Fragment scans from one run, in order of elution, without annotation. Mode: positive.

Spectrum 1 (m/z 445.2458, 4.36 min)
[128.954,201] / [142.940,171] / [145.103,164] / [149.046,201] / [156.948,631] / [164.919,170] / [171.149,379] / [279.803,194] / [300.142,319] / [311.126,528] / [311.983,178] / [334.014,166] / [341.016,542] / [445.245,999]

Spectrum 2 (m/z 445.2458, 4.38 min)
[311.322,79] / [333.130,140] / [341.111,76] / [385.147,228] / [387.060,166] / [389.092,63] / [399.404,84] / [401.189,101] / [409.132,115] / [410.158,65] / [426.695,302] / [427.419,632] / [428.340,325] / [429.046,999]

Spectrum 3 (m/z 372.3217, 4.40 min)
[115.093,393] / [116.939,241] / [128.953,609] / [159.120,232] / [179.064,252] / [186.058,999] / [228.168,356] / [334.235,572] / [336.251,755] / [354.740,235]

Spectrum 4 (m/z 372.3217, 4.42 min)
[244.095,154] / [256.161,162] / [287.043,127] / [291.103,124] / [312.072,370] / [314.320,271] / [315.092,198] / [316.329,165] / [330.372,163] / [334.322,181] / [336.293,314] / [354.195,999] / [355.207,725] / [356.049,329]

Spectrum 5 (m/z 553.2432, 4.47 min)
[128.953,67] / [369.181,48] / [439.128,269] / [495.191,999] / [553.241,162]

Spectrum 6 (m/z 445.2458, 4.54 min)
[287.195,161] / [325.299,85] / [333.102,172] / [357.284,100] / [359.958,126] / [362.876,154] / [372.974,99] / [385.111,213] / [387.139,137] / [401.108,99] / [409.183,236] / [427.217,561] / [428.251,425] / [429.190,999]

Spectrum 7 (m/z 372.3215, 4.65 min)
[128.953,642] / [154.126,211] / [162.021,395] / [177.127,261] / [186.058,869] / [187.151,259] / [227.164,703] / [228.168,999] / [245.174,305] / [246.178,279] / [282.215,304] / [300.225,627] / [324.216,209] / [336.251,674]

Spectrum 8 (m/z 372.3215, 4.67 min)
[256.110,52] / [282.227,52] / [299.356,205] / [300.212,999] / [312.357,46] / [314.276,65] / [315.314,77] / [316.191,249] / [334.224,117] / [336.234,127] / [353.395,51] / [354.271,809] / [355.369,116] / [356.118,78]

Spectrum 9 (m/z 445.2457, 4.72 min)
[221.101,111] / [333.182,197] / [341.077,136] / [360.189,346] / [361.297,120] / [363.008,217] / [385.040,265] / [387.100,258] / [399.160,90] / [426.435,119] / [427.243,788] / [428.399,610] / [429.100,999] / [433.915,105]

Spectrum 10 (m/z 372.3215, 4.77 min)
[115.093,284] / [128.953,495] / [186.058,858] / [192.181,357] / [210.194,363] / [227.164,624] / [228.168,738] / [246.179,244] / [282.214,566] / [300.224,398] / [311.222,346] / [312.224,999] / [316.138,251] / [336.251,882]

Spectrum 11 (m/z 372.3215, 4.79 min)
[85.053,98] / [281.180,71] / [282.351,76] / [286.961,76] / [299.267,325] / [300.218,790] / [312.276,383] / [313.194,94] / [315.145,251] / [316.085,675] / [336.182,313] / [354.191,999] / [355.270,244] / [356.130,72]

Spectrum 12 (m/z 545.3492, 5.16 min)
[359.837,146] / [454.966,162] / [459.979,242] / [469.322,146] / [485.171,548] / [487.444,163] / [501.076,173] / [502.200,128] / [509.358,132] / [526.351,213] / [527.360,999] / [528.284,255] / [536.485,326] / [545.344,913]

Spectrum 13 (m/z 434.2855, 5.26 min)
[290.295,46] / [318.138,49] / [374.185,159] / [381.366,66] / [398.331,226] / [399.366,127] / [415.249,64] / [416.304,999] / [417.373,355]

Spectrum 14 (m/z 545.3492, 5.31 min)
[249.971,212] / [257.263,198] / [356.339,211] / [425.258,265] / [455.300,236] / [460.233,260] / [485.171,330] / [486.161,256] / [487.271,992] / [489.111,312] / [526.261,475] / [527.233,999] / [528.171,255] / [536.212,274]

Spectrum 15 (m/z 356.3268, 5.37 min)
[180.971,106] / [196.135,122] / [255.080,126] / [264.162,131] / [282.164,146] / [297.246,185] / [298.180,105] / [300.340,168] / [311.354,223] / [314.817,119] / [318.183,658] / [320.841,190] / [338.230,999] / [339.291,505]

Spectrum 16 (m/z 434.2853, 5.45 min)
[171.129,47] / [318.112,54] / [381.311,46] / [398.350,179] / [399.418,106] / [416.303,999] / [417.394,260] / [434.291,79]

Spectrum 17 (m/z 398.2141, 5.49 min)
[164.122,131] / [165.107,265] / [166.121,83] / [192.112,78] / [194.124,218] / [210.112,880] / [236.123,156] / [282.118,999]

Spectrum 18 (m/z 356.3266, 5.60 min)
[255.156,278] / [256.186,138] / [278.263,154] / [280.275,213] / [281.262,164] / [296.216,742] / [300.146,159] / [310.247,169] / [311.275,257] / [315.232,215] / [318.248,431] / [338.238,999] / [339.301,401] / [341.047,144]

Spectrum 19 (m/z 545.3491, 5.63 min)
[314.226,303] / [320.283,405] / [363.127,473] / [375.239,265] / [444.840,310] / [484.379,218] / [485.204,356] / [487.440,365] / [488.308,255] / [504.195,235] / [509.262,265] / [526.438,999] / [527.427,526] / [528.441,338]

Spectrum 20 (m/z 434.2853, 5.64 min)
[171.186,80] / [378.249,45] / [398.310,152] / [399.294,194] / [416.308,999] / [417.326,545]

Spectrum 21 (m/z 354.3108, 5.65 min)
[103.110,77] / [154.116,441] / [171.159,999] / [172.185,262] / [175.152,97] / [253.148,65] / [267.126,74] / [279.217,127] / [281.131,90] / [296.242,221] / [318.295,380] / [335.295,115] / [336.291,436] / [337.277,323]

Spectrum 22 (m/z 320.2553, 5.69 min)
[263.039,503] / [264.035,173] / [320.256,999]

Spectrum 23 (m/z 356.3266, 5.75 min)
[171.120,240] / [172.194,272] / [256.116,196] / [264.215,321] / [268.014,267] / [296.221,484] / [297.205,356] / [300.250,209] / [301.158,213] / [310.045,220] / [318.263,611] / [338.229,999] / [339.262,439] / [347.154,249]

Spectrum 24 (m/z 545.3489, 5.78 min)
[184.042,178] / [266.211,521] / [320.266,104] / [363.223,336] / [382.956,144] / [460.022,222] / [481.735,248] / [483.199,170] / [485.188,159] / [487.018,150] / [526.292,999] / [527.385,643] / [528.216,197] / [536.826,139]

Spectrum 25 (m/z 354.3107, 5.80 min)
[103.123,50] / [154.092,361] / [155.186,89] / [171.126,999] / [172.084,194] / [296.335,43] / [318.265,147] / [335.405,102] / [336.296,260] / [337.219,120]

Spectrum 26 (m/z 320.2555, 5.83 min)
[263.038,999] / [264.044,335]

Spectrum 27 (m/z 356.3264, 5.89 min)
[171.145,892] / [211.035,356] / [241.973,259] / [255.235,943] / [266.235,365] / [269.073,253] / [286.308,336] / [300.062,220] / [318.322,671] / [320.376,225] / [324.381,222] / [328.295,239] / [338.232,622] / [339.215,999]

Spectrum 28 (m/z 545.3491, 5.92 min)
[184.107,223] / [184.931,111] / [251.304,52] / [266.157,492] / [356.332,42] / [473.159,51] / [483.256,87] / [486.386,67] / [487.294,170] / [509.434,67] / [526.352,999] / [527.459,447] / [528.318,167] / [529.275,44]

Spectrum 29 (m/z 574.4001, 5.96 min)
[433.026,131] / [441.414,139] / [455.155,835] / [473.237,208] / [481.305,388] / [481.993,124] / [487.386,649] / [488.343,999] / [516.366,300] / [538.424,174] / [541.649,122] / [555.692,348] / [556.495,818] / [557.411,230]

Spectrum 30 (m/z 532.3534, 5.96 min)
[375.172,999] / [431.234,830] / [487.297,310] / [532.355,46]

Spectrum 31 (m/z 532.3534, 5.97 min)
[431.190,260] / [486.681,58] / [487.290,999]

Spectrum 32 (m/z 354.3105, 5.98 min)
[103.100,766] / [154.115,206] / [183.157,211] / [184.062,155] / [239.120,194] / [266.910,221] / [279.261,268] / [280.295,799] / [296.338,689] / [313.164,201] / [318.381,407] / [335.211,230] / [336.294,999] / [337.232,763]

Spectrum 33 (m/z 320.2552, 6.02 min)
[263.047,141] / [264.050,111] / [320.256,999]

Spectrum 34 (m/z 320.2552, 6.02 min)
[263.093,999] / [264.043,468]

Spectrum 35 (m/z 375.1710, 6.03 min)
[263.047,476] / [319.109,999] / [375.172,600]

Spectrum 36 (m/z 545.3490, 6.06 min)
[132.993,118] / [184.107,89] / [266.162,999] / [301.173,107] / [318.249,121] / [334.173,94] / [435.184,96] / [483.206,395] / [484.243,409] / [485.864,148] / [493.357,141] / [501.394,179] / [526.364,380] / [527.568,185]

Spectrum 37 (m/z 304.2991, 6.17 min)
[91.126,20] / [122.112,12] / [193.092,13] / [212.253,124] / [285.098,5] / [286.251,11] / [287.147,47] / [304.304,999]

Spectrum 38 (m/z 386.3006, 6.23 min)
[240.242,194] / [241.274,531] / [271.248,302] / [326.158,350] / [327.175,999] / [327.843,366] / [340.030,181] / [350.104,191] / [351.184,182] / [354.423,185] / [358.360,140] / [367.691,446] / [369.274,471] / [377.781,106]

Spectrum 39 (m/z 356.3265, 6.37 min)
[265.263,46] / [281.261,88] / [300.286,44] / [310.359,51] / [320.301,999] / [337.349,65] / [338.207,124] / [339.332,218]

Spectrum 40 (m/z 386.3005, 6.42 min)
[171.165,212] / [177.038,134] / [227.863,94] / [229.206,999] / [230.223,825] / [246.071,122] / [288.158,252] / [326.127,173] / [327.974,480] / [340.258,285] / [341.092,154] / [354.234,313] / [368.363,449] / [369.370,318]

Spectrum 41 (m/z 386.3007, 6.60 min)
[159.998,290] / [207.020,216] / [230.227,217] / [240.103,359] / [273.322,207] / [288.197,251] / [291.679,274] / [299.298,386] / [327.195,368] / [330.236,347] / [354.368,299] / [362.891,634] / [368.403,999] / [369.316,894]

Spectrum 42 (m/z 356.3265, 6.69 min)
[195.179,114] / [245.123,193] / [246.119,80] / [255.104,69] / [263.109,97] / [264.329,95] / [285.257,190] / [296.264,205] / [311.267,100] / [320.207,999] / [334.136,113] / [338.267,379] / [339.100,77] / [340.977,62]

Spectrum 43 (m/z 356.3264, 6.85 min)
[118.142,195] / [202.149,124] / [247.166,92] / [264.287,167] / [282.187,165] / [283.002,234] / [284.223,451] / [296.115,93] / [299.198,95] / [300.173,114] / [315.177,124] / [326.214,125] / [338.230,999] / [339.350,478]

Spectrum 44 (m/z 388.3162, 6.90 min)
[234.214,53] / [274.077,143] / [288.038,44] / [304.792,48] / [328.191,42] / [332.245,56] / [342.327,43] / [352.279,143] / [353.366,75] / [369.368,80] / [370.336,219] / [371.262,999] / [379.410,123] / [380.040,82]

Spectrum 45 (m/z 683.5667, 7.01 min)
[172.072,229] / [198.114,340] / [210.081,174] / [228.196,158] / [256.113,220] / [269.133,123] / [280.223,406] / [292.119,124] / [294.165,702] / [296.183,178] / [354.318,243] / [386.223,166] / [607.560,185] / [625.305,999]

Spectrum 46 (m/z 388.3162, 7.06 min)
[202.153,78] / [221.123,110] / [229.091,275] / [230.171,53] / [240.931,97] / [260.157,89] / [302.985,45] / [344.911,140] / [370.302,526] / [371.276,999] / [386.168,141]

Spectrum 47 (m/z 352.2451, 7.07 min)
[81.035,48] / [150.120,43] / [164.126,94] / [165.086,536] / [166.068,110] / [192.092,114] / [193.110,442] / [194.081,999] / [210.083,525] / [211.079,104] / [238.092,46] / [306.202,625] / [334.245,62] / [350.214,210]

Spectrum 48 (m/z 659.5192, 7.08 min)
[172.145,56] / [459.318,133] / [460.254,155] / [519.351,52] / [627.536,58] / [641.525,178] / [642.508,999] / [650.953,128]

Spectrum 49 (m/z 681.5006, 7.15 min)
[280.351,73] / [292.181,325] / [310.255,75] / [342.220,139] / [344.313,75] / [352.204,470] / [436.469,101] / [453.269,55] / [515.687,59] / [516.540,187] / [623.493,999] / [664.222,89] / [673.197,402] / [681.500,166]

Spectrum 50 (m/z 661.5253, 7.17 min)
[236.049,295] / [264.110,350] / [320.299,444] / [334.283,519] / [336.258,330] / [364.175,999] / [365.232,225] / [366.265,571] / [490.463,266] / [518.404,315] / [561.322,262] / [615.548,273] / [643.500,620] / [644.621,483]

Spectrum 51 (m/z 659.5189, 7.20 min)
[155.022,62] / [171.083,79] / [172.164,282] / [188.064,103] / [262.123,86] / [346.379,319] / [375.204,165] / [459.198,399] / [460.287,459] / [500.354,61] / [598.640,62] / [600.326,86] / [642.584,999] / [651.036,513]

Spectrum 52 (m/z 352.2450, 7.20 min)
[94.026,75] / [122.058,46] / [136.073,66] / [150.089,173] / [165.113,160] / [171.121,87] / [192.100,320] / [193.103,204] / [194.115,898] / [210.110,999] / [211.113,658] / [212.115,81] / [334.236,205] / [352.245,277]

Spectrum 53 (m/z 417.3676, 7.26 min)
[95.085,269] / [100.881,218] / [126.967,244] / [127.022,212] / [161.857,228] / [171.156,218] / [185.169,254] / [356.800,290] / [389.341,588] / [398.344,277] / [399.325,901] / [417.369,999]

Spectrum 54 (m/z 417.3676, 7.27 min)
[283.342,49] / [301.285,100] / [308.331,85] / [343.249,71] / [357.201,206] / [361.125,53] / [374.366,65] / [375.435,68] / [381.238,176] / [383.203,61] / [389.368,431] / [398.439,55] / [399.275,999] / [400.318,265]

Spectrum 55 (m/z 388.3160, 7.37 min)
[80.949,129] / [129.069,110] / [178.102,91] / [186.124,270] / [229.113,273] / [260.877,249] / [273.342,251] / [315.274,186] / [332.242,118] / [353.376,46] / [369.214,102] / [371.349,999]

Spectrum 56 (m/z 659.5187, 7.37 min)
[134.967,112] / [155.065,499] / [170.132,70] / [171.126,159] / [172.091,999] / [188.141,357] / [346.211,101] / [403.956,87] / [459.289,217] / [460.282,181] / [500.380,70] / [641.674,83] / [642.398,643] / [650.956,650]

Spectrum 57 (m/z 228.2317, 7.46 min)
[56.995,31] / [97.126,37] / [100.128,19] / [102.058,295] / [111.139,23] / [116.076,142] / [141.100,15] / [158.116,26] / [172.140,37] / [193.035,55] / [200.103,13] / [209.197,24] / [210.216,68] / [228.230,999]

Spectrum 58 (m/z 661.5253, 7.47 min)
[155.054,254] / [172.102,465] / [173.114,262] / [308.145,102] / [332.298,125] / [378.247,160] / [382.172,113] / [502.436,156] / [519.302,125] / [558.221,238] / [601.797,116] / [643.537,386] / [644.555,999] / [653.073,208]

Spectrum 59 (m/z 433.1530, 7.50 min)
[215.108,113] / [223.043,98] / [244.977,118] / [271.217,54] / [279.074,306] / [320.988,324] / [335.122,340] / [377.066,999]

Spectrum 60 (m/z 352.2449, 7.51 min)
[164.103,152] / [165.068,691] / [166.145,111] / [171.187,94] / [193.062,620] / [194.105,999] / [210.140,408] / [218.184,138] / [219.251,95] / [238.130,186] / [293.198,225] / [306.256,725] / [334.357,171] / [335.314,400]

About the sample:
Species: Homo sapiens
Method: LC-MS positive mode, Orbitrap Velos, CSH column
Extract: modified Folch chloroform/methanol
Material: plasma
Project: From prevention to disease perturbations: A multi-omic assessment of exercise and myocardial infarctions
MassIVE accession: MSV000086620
